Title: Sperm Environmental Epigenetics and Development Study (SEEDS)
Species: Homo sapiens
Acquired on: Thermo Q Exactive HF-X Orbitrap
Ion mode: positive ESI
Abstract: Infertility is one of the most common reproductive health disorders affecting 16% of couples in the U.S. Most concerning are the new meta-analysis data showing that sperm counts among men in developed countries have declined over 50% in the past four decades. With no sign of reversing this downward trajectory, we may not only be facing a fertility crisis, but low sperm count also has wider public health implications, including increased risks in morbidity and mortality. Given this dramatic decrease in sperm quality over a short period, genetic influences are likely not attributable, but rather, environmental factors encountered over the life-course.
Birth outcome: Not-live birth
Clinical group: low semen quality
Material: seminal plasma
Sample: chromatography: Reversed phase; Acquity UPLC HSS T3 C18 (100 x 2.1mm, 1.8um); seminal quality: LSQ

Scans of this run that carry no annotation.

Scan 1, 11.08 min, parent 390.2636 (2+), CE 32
340.245 100
349.253 94
84.081 82
363.248 61
81.070 42
372.250 42
381.261 41
358.254 39
55.055 35
380.749 29

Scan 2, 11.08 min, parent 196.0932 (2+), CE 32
149.961 100
105.935 67
131.950 35
117.935 29
89.940 20
163.977 16
71.930 11
72.937 10
118.943 8
167.972 8

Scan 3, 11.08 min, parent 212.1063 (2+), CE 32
187.088 100
196.093 73
178.083 37
159.982 33
205.099 32
145.967 28
177.992 23
127.956 20
187.590 19
195.076 11

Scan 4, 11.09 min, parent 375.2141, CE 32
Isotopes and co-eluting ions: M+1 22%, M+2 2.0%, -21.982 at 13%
375.214 100
357.205 1

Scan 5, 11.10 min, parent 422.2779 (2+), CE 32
422.282 100
114.103 77
404.267 49
413.272 33
395.262 22
404.772 20
447.334 17
412.775 16
81.070 16
299.200 16

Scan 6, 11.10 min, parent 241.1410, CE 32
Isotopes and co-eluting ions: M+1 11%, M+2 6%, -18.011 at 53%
209.116 100
241.143 89
183.912 61
201.923 23
229.004 19
227.940 15
227.028 13
105.034 12
227.096 8
209.075 8

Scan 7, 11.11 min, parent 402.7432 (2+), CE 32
384.737 100
385.210 87
114.103 84
299.201 80
428.292 79
426.278 78
110.072 66
410.282 65
81.070 61
353.735 59

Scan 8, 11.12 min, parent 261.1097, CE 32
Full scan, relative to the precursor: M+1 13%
261.109 100
139.073 1

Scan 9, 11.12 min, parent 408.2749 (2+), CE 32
349.250 100
84.081 97
372.254 91
381.257 89
358.255 88
390.261 72
95.086 68
380.752 63
371.749 62
357.750 60

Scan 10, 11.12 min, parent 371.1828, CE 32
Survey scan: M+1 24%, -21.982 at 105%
371.182 100
353.172 3

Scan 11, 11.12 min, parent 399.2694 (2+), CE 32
84.081 100
349.251 73
372.249 63
340.246 62
390.261 57
381.268 56
358.256 51
81.070 47
380.758 38
349.747 37

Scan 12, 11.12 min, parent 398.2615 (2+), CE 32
380.255 100
357.248 95
84.081 92
348.244 87
81.070 62
371.246 55
389.260 44
339.236 43
380.745 40
463.324 37

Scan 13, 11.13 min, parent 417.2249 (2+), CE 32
399.209 100
389.169 43
408.720 33
385.200 24
81.070 18
84.081 14
104.298 13
373.202 12
355.178 12
378.692 11

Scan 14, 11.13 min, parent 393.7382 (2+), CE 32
375.219 100
426.277 87
299.199 65
470.265 35
110.072 31
81.071 24
408.270 22
376.233 22
384.742 21
215.145 20

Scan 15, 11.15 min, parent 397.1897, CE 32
365.162 100
303.125 77
383.174 74
321.135 54
347.150 19
56.965 16
277.148 15
329.142 14
84.080 14
379.174 10

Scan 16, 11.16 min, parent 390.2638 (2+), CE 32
84.081 100
340.248 95
349.247 84
381.261 67
390.268 54
358.211 47
340.746 46
363.249 44
81.070 43
299.202 42

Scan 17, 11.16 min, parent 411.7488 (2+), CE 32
403.260 100
114.103 63
365.164 60
81.070 53
383.173 52
393.744 51
394.253 49
384.737 44
393.236 43
385.246 41

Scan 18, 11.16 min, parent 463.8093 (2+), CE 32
463.807 100
84.081 66
446.292 52
454.805 37
445.284 31
418.296 29
454.298 28
81.070 23
445.801 20
130.051 20

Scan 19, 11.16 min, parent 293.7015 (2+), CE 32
293.702 100
248.901 31
279.917 22
230.891 16
275.199 15
81.070 14
220.885 13
261.912 9
109.102 9
218.869 8

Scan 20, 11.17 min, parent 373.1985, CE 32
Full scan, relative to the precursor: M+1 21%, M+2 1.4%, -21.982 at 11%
373.198 100
355.189 5

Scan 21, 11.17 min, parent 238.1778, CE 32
224.064 100
225.048 19
208.072 16
197.930 11
73.047 11
223.064 9
223.941 8
137.059 8
224.968 8
149.061 7

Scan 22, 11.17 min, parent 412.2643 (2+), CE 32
412.265 100
403.259 31
394.251 17
81.070 15
384.732 13
393.738 13
403.759 12
114.103 12
385.241 10
394.751 8

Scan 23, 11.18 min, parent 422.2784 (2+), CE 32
376.285 100
404.265 20
114.103 20
131.085 19
116.034 13
262.181 13
413.272 12
158.045 12
133.102 11
208.132 9

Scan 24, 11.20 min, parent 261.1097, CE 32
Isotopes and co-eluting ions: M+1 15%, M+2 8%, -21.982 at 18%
135.013 100
131.086 88
243.173 87
203.104 82
201.164 70
145.101 70
84.960 69
119.085 64
214.961 60
225.166 56

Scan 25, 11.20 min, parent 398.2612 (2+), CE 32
84.081 100
380.252 92
371.245 84
348.243 75
357.251 71
81.070 67
445.307 63
463.318 54
389.251 53
380.755 40

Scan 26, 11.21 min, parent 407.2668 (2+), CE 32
84.081 100
380.252 99
348.244 70
389.255 68
371.246 63
463.319 61
357.250 59
81.070 48
445.309 39
389.755 35

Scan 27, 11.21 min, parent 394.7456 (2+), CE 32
363.147 100
376.232 92
408.260 78
428.289 78
81.070 78
385.232 74
301.217 73
426.276 69
299.202 68
376.738 62

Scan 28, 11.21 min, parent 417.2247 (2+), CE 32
417.224 100
399.209 11
385.203 5
408.719 3
81.070 2
407.702 2
99.080 1
399.711 1
367.196 1
84.081 1

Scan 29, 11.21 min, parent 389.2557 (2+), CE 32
357.194 100
84.081 54
348.244 49
371.145 48
445.307 46
380.252 46
371.242 37
81.070 35
463.316 31
297.181 26

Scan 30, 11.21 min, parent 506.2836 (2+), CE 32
506.287 100
497.278 37
497.782 26
123.044 17
165.055 16
488.280 14
147.044 13
107.049 13
119.049 10
496.786 8

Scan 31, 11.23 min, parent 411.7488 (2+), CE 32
384.733 100
393.739 79
402.744 47
385.235 46
375.728 45
394.238 30
411.748 26
403.248 21
376.230 18
81.070 11

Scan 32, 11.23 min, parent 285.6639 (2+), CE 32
85.028 100
392.280 82
162.112 70
116.017 64
162.023 63
154.596 49
147.589 43
144.011 42
168.612 38
84.960 29

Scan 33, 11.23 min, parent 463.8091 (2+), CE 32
463.804 100
84.081 85
454.799 55
446.295 50
418.294 43
455.300 42
454.289 32
445.793 31
130.087 23
445.295 22

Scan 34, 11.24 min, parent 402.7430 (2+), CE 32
384.734 100
393.744 61
385.216 46
81.070 33
375.727 32
402.748 31
371.163 26
297.184 22
367.194 21
114.102 19

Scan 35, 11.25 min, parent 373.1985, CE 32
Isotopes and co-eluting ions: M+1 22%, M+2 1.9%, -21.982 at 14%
373.199 100
355.188 5

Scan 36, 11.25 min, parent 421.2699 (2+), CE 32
114.103 100
412.268 98
403.265 90
389.165 74
412.768 52
447.337 42
81.070 38
394.256 35
403.766 31
407.174 25

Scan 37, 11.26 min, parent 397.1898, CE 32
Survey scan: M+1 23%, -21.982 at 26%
365.164 100
347.153 62
383.175 48
397.192 45
329.142 15
295.115 6
215.060 6
239.058 5
277.109 5
213.043 4

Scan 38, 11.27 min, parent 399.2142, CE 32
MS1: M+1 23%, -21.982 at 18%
399.214 100
381.202 2
305.143 2
367.176 2
385.189 1
84.081 1
349.165 1
331.161 1
81.070 1

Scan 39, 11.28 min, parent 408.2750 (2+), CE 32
84.081 100
283.205 96
381.259 80
349.252 66
390.263 60
81.070 57
372.254 56
399.268 50
363.246 48
358.255 42

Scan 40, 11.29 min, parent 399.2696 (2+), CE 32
305.143 100
385.190 95
367.180 87
349.169 40
331.158 33
323.152 31
287.132 27
313.148 18
381.201 7
84.080 7

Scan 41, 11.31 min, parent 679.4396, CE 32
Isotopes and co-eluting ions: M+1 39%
351.214 100
333.203 7

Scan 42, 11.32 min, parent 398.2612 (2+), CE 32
385.190 100
367.180 91
305.141 83
81.070 80
380.253 71
84.081 66
371.244 64
398.261 56
463.320 51
357.248 48

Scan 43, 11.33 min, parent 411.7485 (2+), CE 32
384.732 100
393.738 97
402.744 56
375.728 48
394.241 48
385.235 46
403.248 33
81.070 22
411.752 22
376.227 21

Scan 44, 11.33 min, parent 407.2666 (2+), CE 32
380.249 100
389.257 83
84.081 66
463.317 56
357.249 56
81.070 53
348.241 48
371.244 48
339.234 36
380.752 33

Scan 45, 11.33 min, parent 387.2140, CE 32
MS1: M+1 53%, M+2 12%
355.188 100
387.218 42
313.147 3

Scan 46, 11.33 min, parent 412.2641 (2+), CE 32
384.732 100
393.738 89
385.739 58
394.240 57
385.235 54
375.727 46
402.745 43
394.746 38
403.250 34
412.264 34

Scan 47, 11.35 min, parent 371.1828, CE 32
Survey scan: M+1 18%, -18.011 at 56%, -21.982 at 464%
371.181 100
353.171 4
88.997 2
62.982 2
84.081 1
335.159 1
309.143 1
313.177 1

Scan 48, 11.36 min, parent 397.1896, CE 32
383.174 100
365.163 67
303.122 67
321.136 48
347.153 26
329.142 23
277.148 18
56.965 17
223.101 10
259.137 10

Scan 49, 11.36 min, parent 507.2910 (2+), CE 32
507.294 100
498.287 39
497.783 25
123.044 21
498.788 18
165.054 15
147.044 15
107.049 15
119.049 13
489.276 11

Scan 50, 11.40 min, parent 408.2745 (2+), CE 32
84.081 100
372.255 75
381.258 75
390.263 74
349.251 67
358.255 59
81.070 58
340.245 51
99.081 42
363.248 40

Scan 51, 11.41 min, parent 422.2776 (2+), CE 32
404.268 100
114.103 87
413.274 85
390.166 33
413.776 32
412.773 31
447.334 29
395.264 28
404.767 28
299.200 26

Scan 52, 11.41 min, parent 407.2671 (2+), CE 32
84.081 100
380.250 96
389.258 77
371.256 64
357.248 62
348.243 59
389.146 57
81.070 47
398.267 42
366.251 41

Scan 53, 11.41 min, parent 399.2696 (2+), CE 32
349.251 100
84.081 80
367.174 78
372.256 70
81.070 67
358.255 67
340.245 66
385.182 64
390.267 55
305.140 55

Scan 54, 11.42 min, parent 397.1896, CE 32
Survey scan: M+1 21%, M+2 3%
383.175 100
397.187 63
365.163 62
303.123 61
321.136 44
347.154 26
329.139 23
277.146 18
56.965 11
259.136 11

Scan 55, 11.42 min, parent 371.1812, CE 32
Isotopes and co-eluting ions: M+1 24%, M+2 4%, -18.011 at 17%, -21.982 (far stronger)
371.182 100
353.173 4
84.081 1
88.997 1
62.982 1
330.237 1
322.952 1
302.805 1

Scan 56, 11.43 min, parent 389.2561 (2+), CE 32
389.253 100
357.199 73
84.081 56
371.153 40
81.070 34
380.250 24
407.173 15
339.239 15
55.055 15
348.740 15

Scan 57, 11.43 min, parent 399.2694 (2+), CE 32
84.081 100
349.251 94
372.255 92
390.266 90
340.245 86
81.070 85
358.254 69
381.257 66
99.080 49
348.743 48

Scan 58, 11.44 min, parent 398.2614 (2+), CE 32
81.070 100
84.081 95
357.249 95
380.254 95
348.243 92
371.248 70
339.240 63
99.081 61
380.755 41
389.255 39

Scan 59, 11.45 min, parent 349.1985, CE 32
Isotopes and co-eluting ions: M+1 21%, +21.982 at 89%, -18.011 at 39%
349.196 100
331.189 16
313.180 6
125.930 2
303.182 2

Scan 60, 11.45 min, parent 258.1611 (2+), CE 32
85.029 100
148.597 62
88.039 60
169.620 54
162.613 39
155.605 38
428.282 31
81.070 31
60.081 26
69.070 26
